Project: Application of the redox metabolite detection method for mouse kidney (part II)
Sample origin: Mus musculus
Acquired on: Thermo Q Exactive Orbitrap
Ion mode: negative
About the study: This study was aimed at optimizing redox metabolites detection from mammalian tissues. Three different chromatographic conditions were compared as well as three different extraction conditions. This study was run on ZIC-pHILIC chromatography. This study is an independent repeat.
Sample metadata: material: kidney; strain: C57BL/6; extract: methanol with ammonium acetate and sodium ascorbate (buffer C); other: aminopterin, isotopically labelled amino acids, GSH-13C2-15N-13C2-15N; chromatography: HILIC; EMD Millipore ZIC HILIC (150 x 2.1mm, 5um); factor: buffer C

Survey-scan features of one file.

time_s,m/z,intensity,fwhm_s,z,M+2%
483,245.114,4.4e5,13,-,-
483,132.868,4.0e5,31,-,-
483,228.000,3.4e5,23,-,-
483,92.928,3.0e5,19,-,-
483,158.119,2.6e5,18,-,-
483,94.925,2.0e5,16,-,-
483,301.104,1.7e5,16,-,-
483,244.023,1.7e5,10,-,-
483,224.940,1.2e5,10,-,-
483,215.033,1.2e5,10,-,-
483,138.020,1.1e5,7,-,-
483,282.252,8.8e4,7,-,-
483,302.107,7.7e4,4,-,-
484,343.052,7.2e5,14,1,-
484,75.009,6.4e5,16,-,-
484,271.067,5.6e5,7,-,-
484,163.033,4.5e5,22,-,-
484,145.019,3.1e5,6,-,-
484,308.067,2.5e5,8,-,-
484,74.962,2.1e5,21,-,-
484,202.943,1.8e5,25,-,-
484,297.047,1.7e5,16,-,-
484,189.052,1.5e5,28,-,-
484,287.125,1.4e5,9,-,-
484,102.056,1.3e5,9,-,-
484,326.073,1.3e5,9,-,-
484,226.938,1.2e5,4,-,-
484,229.997,1.2e5,21,-,-
484,357.068,1.2e5,10,-,-
484,250.145,1.2e5,4,-,-
484,246.057,1.0e5,10,-,-
484,239.060,8.9e4,7,-,-
484,286.522,8.4e4,4,-,-
484,351.055,7.5e4,13,-,-
484,365.054,7.3e4,4,-,-
485,279.037,7.5e4,7,-,-
486,145.020,6.7e5,16,-,-
486,111.009,5.2e5,24,-,-
486,315.057,4.8e5,10,1,-
486,192.989,4.3e5,13,-,-
486,120.012,4.2e5,18,-,-
486,239.004,2.5e5,12,-,-
486,368.158,2.0e5,14,1,-
486,194.986,1.6e5,13,-,-
486,293.049,1.4e5,9,-,-
486,158.127,1.1e5,49,-,-
486,103.002,1.1e5,6,-,-
486,332.125,9.8e4,12,-,-
486,129.022,9.3e4,6,-,-
486,227.072,7.7e4,6,-,-
486,238.007,7.3e4,10,-,-
487,280.056,7.2e5,12,-,-
487,117.019,5.3e5,112,-,-
487,196.985,2.6e5,56,-,-
487,296.952,1.9e5,12,-,-
487,325.072,1.6e5,3,-,-
487,279.233,1.0e5,4,-,-
487,211.909,9.3e4,12,-,-
487,441.073,8.9e4,6,-,-
487,222.980,7.7e4,4,-,-
489,288.041,2.1e5,10,-,-
489,200.020,2.1e5,21,-,-
489,158.994,1.4e5,18,-,-
489,313.023,1.4e5,12,-,-
489,331.029,1.4e5,9,-,-
489,125.900,1.3e5,13,-,-
489,305.015,1.3e5,14,-,-
489,171.103,1.3e5,13,-,-
489,377.124,9.7e4,12,-,-
489,169.087,9.0e4,10,-,-
489,155.108,8.5e4,6,-,-
489,350.054,7.3e4,9,-,-
490,259.130,1.2e5,15,-,-
490,298.948,9.3e4,6,-,-
490,320.092,2.2e5,14,-,-
490,316.068,1.4e5,4,-,-
490,303.002,1.4e5,3,-,-
490,157.012,1.3e5,16,-,-
490,276.018,1.3e5,9,-,-
490,293.040,8.6e4,4,-,-
490,285.025,8.3e4,4,-,-
490,224.083,8.1e4,10,-,-
490,334.992,7.4e4,6,-,-
492,341.147,4.1e5,16,1,-
492,216.994,3.1e5,18,-,-
492,348.057,2.9e5,37,-,-
492,202.973,2.6e5,12,-,-
492,371.047,2.3e5,25,1,-
492,431.095,1.9e5,13,-,-
492,129.056,1.6e5,52,-,-
492,391.065,1.2e5,12,-,-
492,214.012,1.2e5,13,-,-
492,116.035,9.6e4,39,-,-
492,396.061,8.5e4,4,-,-
492,384.050,8.2e4,9,-,-
492,367.015,7.5e4,6,-,-
493,247.994,3.0e5,10,-,-
493,334.059,2.5e5,10,-,-
493,325.095,2.2e5,14,-,-
493,217.048,2.1e5,24,-,-
493,222.992,2.1e5,12,-,-
493,116.007,1.3e5,19,-,-
493,345.026,1.2e5,15,-,-
493,303.034,1.1e5,13,-,-
493,386.140,1.1e5,13,1,-
493,86.025,1.0e5,18,-,-
493,249.991,1.0e5,15,-,-
493,171.066,9.3e4,9,-,-
493,294.179,8.9e4,6,-,-
493,257.078,8.7e4,9,-,-
493,348.124,7.6e4,10,-,-
495,145.008,7.2e5,6,-,-
495,292.039,4.4e5,12,-,-
495,134.047,2.8e5,13,-,-
495,323.043,1.8e5,10,1,-
495,116.983,1.6e5,22,-,-
495,157.087,1.5e5,44,-,-
495,125.900,1.4e5,21,-,-
495,138.020,1.2e5,37,-,-
495,391.032,1.2e5,11,-,-
495,193.943,1.2e5,12,-,-
495,102.056,1.1e5,33,-,-
495,318.064,1.1e5,7,-,-
495,437.071,9.6e4,9,-,-
495,235.121,9.1e4,4,-,-
495,225.100,8.6e4,7,-,-
495,239.060,8.5e4,12,-,-
495,324.099,7.7e4,9,-,-
496,437.026,3.0e5,13,1,-
496,312.168,1.7e5,12,1,-
496,100.040,1.5e5,25,-,-
496,273.109,1.5e5,18,-,-
496,274.130,1.4e5,12,-,-
496,198.986,1.1e5,10,-,-
496,362.054,1.1e5,14,-,-
496,166.044,9.6e4,9,-,-
496,253.093,9.0e4,9,-,-
496,616.088,7.6e4,10,1,-
496,352.070,7.3e4,4,-,-
497,594.063,1.3e5,10,1,-
498,145.009,5.9e5,10,-,-
498,96.977,2.8e5,22,-,-
498,381.086,2.7e5,14,1,-
498,80.965,1.9e5,170,-,-
498,390.048,9.9e4,15,-,-
498,346.057,9.3e4,12,-,-
498,335.026,9.0e4,13,-,-
498,352.094,7.2e4,9,-,-
498,197.987,7.2e4,13,-,-
499,358.040,2.4e5,14,1,-
499,160.025,7.4e5,19,-,-
499,336.058,6.2e5,16,-,-
499,307.031,1.4e5,17,-,-
499,171.103,1.3e5,37,-,-
499,143.071,1.2e5,49,-,-
499,352.053,1.0e5,17,-,-
499,133.087,9.8e4,22,-,-
499,261.073,9.2e4,15,-,-
499,339.046,9.0e4,11,-,-
499,98.025,7.5e4,7,-,-
501,199.001,5.9e5,15,-,-
501,403.061,4.1e5,15,-,-
501,315.396,1.1e5,4,-,-
501,182.964,1.0e5,37,-,-
501,404.045,8.4e4,21,-,-
501,282.252,7.5e4,13,-,-
502,111.009,5.7e5,4,-,-
502,145.021,3.2e5,21,-,-
502,166.975,2.5e5,15,-,-
502,145.024,1.5e5,18,-,-
502,116.072,1.3e5,16,-,-
502,370.063,9.0e4,15,-,-
502,208.010,8.6e4,15,-,-
502,303.120,7.7e4,15,-,-
502,304.068,7.5e4,18,-,-
504,372.124,2.7e5,12,1,-
504,182.007,2.0e5,18,-,-
504,353.090,1.9e5,13,-,-
504,338.073,1.2e5,17,1,-
504,294.010,1.0e5,11,-,-
504,212.018,8.4e4,24,-,-
504,307.061,8.2e4,16,-,-
504,412.027,8.1e4,3,-,-
504,302.052,7.5e4,7,-,-
504,293.045,7.5e4,18,-,-
504,259.166,7.4e4,12,-,-
505,288.120,5.6e5,11,1,-
505,289.141,1.4e5,12,1,-
505,155.108,8.4e4,21,-,-
505,386.035,7.8e4,14,-,-
505,203.989,7.2e4,15,-,-
507,123.902,3.7e5,46,-,-
507,305.052,3.5e5,15,-,-
507,382.063,3.4e5,21,1,-
507,320.063,3.2e5,29,1,26
507,366.068,2.1e5,20,-,-
507,154.015,2.1e5,25,-,-
507,144.976,1.5e5,41,-,-
507,246.026,1.3e5,13,-,-
507,294.994,1.1e5,22,-,-
